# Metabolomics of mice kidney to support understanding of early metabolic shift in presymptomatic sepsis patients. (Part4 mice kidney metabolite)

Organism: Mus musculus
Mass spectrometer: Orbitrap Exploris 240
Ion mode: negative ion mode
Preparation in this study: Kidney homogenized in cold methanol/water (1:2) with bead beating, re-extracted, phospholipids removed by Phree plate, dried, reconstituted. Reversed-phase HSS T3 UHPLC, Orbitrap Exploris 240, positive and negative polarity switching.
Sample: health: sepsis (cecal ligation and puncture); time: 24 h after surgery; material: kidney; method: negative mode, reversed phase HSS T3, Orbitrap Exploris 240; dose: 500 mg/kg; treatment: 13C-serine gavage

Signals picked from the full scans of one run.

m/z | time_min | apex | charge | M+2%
349.152 | 5.71 | 3.1e5 | - | -
910.939 | 5.71 | 2.2e5 | 2 | -
625.843 | 5.71 | 1.7e5 | 2 | -
371.194 | 5.71 | 1.1e5 | - | -
648.846 | 5.71 | 1.1e5 | 2 | -
545.295 | 5.72 | 2.3e5 | 1 | -
405.199 | 5.72 | 1.5e5 | - | -
815.391 | 5.72 | 1.4e5 | - | -
550.252 | 5.72 | 1.3e5 | 1 | -
500.284 | 5.72 | 1.1e5 | - | -
446.176 | 5.72 | 9.6e4 | - | -
519.192 | 5.73 | 5.4e5 | 1 | -
346.162 | 5.73 | 3.0e5 | - | -
373.209 | 5.73 | 2.5e5 | - | -
468.195 | 5.73 | 1.9e5 | - | -
352.164 | 5.73 | 1.6e5 | - | -
207.931 | 5.73 | 1.5e5 | - | -
239.903 | 5.73 | 1.2e5 | - | -
379.184 | 5.73 | 1.1e5 | - | -
345.128 | 5.73 | 1.1e5 | - | -
487.202 | 5.73 | 1.1e5 | - | -
569.342 | 5.73 | 9.7e4 | - | -
451.204 | 5.73 | 9.3e4 | - | -
89.024 | 5.74 | 5.6e5 | - | -
358.123 | 5.74 | 3.6e5 | - | -
338.184 | 5.74 | 3.0e5 | - | -
452.176 | 5.74 | 2.1e5 | - | -
374.160 | 5.74 | 1.8e5 | - | -
429.235 | 5.74 | 1.7e5 | - | -
389.053 | 5.74 | 1.7e5 | - | -
432.160 | 5.74 | 1.5e5 | - | -
354.144 | 5.74 | 1.4e5 | - | -
776.939 | 5.74 | 1.1e5 | 1 | -
379.024 | 5.74 | 9.8e4 | - | -
344.055 | 5.74 | 9.3e4 | - | -
881.513 | 5.76 | 4.6e5 | 2 | -
712.473 | 5.76 | 4.4e5 | 1 | -
371.266 | 5.76 | 3.0e5 | 1 | -
225.897 | 5.76 | 3.0e5 | - | -
904.516 | 5.76 | 2.5e5 | 2 | -
757.364 | 5.76 | 2.4e5 | 1 | -
136.910 | 5.76 | 1.9e5 | - | -
180.900 | 5.76 | 1.3e5 | - | -
170.871 | 5.76 | 1.2e5 | - | -
483.221 | 5.76 | 1.2e5 | - | -
215.869 | 5.76 | 1.1e5 | - | -
125.873 | 5.76 | 1.0e5 | - | -
318.167 | 5.76 | 1.0e5 | - | -
128.878 | 5.76 | 1.0e5 | - | -
227.894 | 5.76 | 1.0e5 | - | -
229.874 | 5.76 | 8.8e4 | - | -
385.162 | 5.77 | 2.7e5 | - | -
336.859 | 5.77 | 2.0e5 | - | -
253.069 | 5.77 | 1.8e5 | - | -
380.158 | 5.77 | 1.4e5 | - | -
826.930 | 5.77 | 1.2e5 | 2 | -
273.109 | 5.78 | 3.8e5 | - | -
302.172 | 5.78 | 2.2e5 | - | -
357.214 | 5.78 | 1.6e5 | - | -
471.294 | 5.79 | 5.0e5 | 1 | -
498.246 | 5.79 | 4.0e5 | - | -
277.119 | 5.79 | 3.2e5 | 1 | -
288.157 | 5.79 | 2.5e5 | - | -
290.115 | 5.79 | 2.0e5 | - | -
403.183 | 5.79 | 1.8e5 | 1 | -
410.204 | 5.79 | 1.6e5 | - | -
202.079 | 5.80 | 6.9e5 | 1 | -
308.000 | 5.80 | 6.3e5 | - | -
477.257 | 5.80 | 5.3e5 | 1 | -
272.023 | 5.80 | 4.1e5 | - | -
343.976 | 5.80 | 3.8e5 | 1 | 64
527.110 | 5.80 | 3.6e5 | - | -
710.243 | 5.80 | 3.5e5 | - | -
281.099 | 5.80 | 3.5e5 | 1 | -
726.242 | 5.80 | 3.4e5 | - | -
421.209 | 5.80 | 3.0e5 | 1 | -
445.200 | 5.80 | 2.8e5 | - | -
318.029 | 5.80 | 2.8e5 | - | -
526.102 | 5.80 | 2.6e5 | - | -
254.080 | 5.80 | 2.6e5 | - | -
146.082 | 5.80 | 2.0e5 | - | -
308.989 | 5.80 | 1.9e5 | - | -
342.968 | 5.80 | 1.9e5 | - | -
309.996 | 5.80 | 1.8e5 | - | -
530.168 | 5.80 | 1.7e5 | 1 | -
244.100 | 5.80 | 1.6e5 | - | -
286.091 | 5.80 | 1.6e5 | - | -
301.026 | 5.80 | 1.5e5 | - | -
288.067 | 5.80 | 1.5e5 | - | -
219.101 | 5.80 | 1.4e5 | - | -
566.145 | 5.80 | 1.3e5 | - | -
313.026 | 5.80 | 1.2e5 | - | -
461.173 | 5.80 | 1.0e5 | - | -
417.953 | 5.80 | 1.0e5 | - | -
344.965 | 5.80 | 9.2e4 | - | -
194.046 | 5.80 | 8.9e4 | - | -
256.077 | 5.80 | 8.7e4 | - | -
306.992 | 5.81 | 6.0e5 | - | -
454.220 | 5.81 | 5.7e5 | 1 | -
271.015 | 5.81 | 5.1e5 | - | -
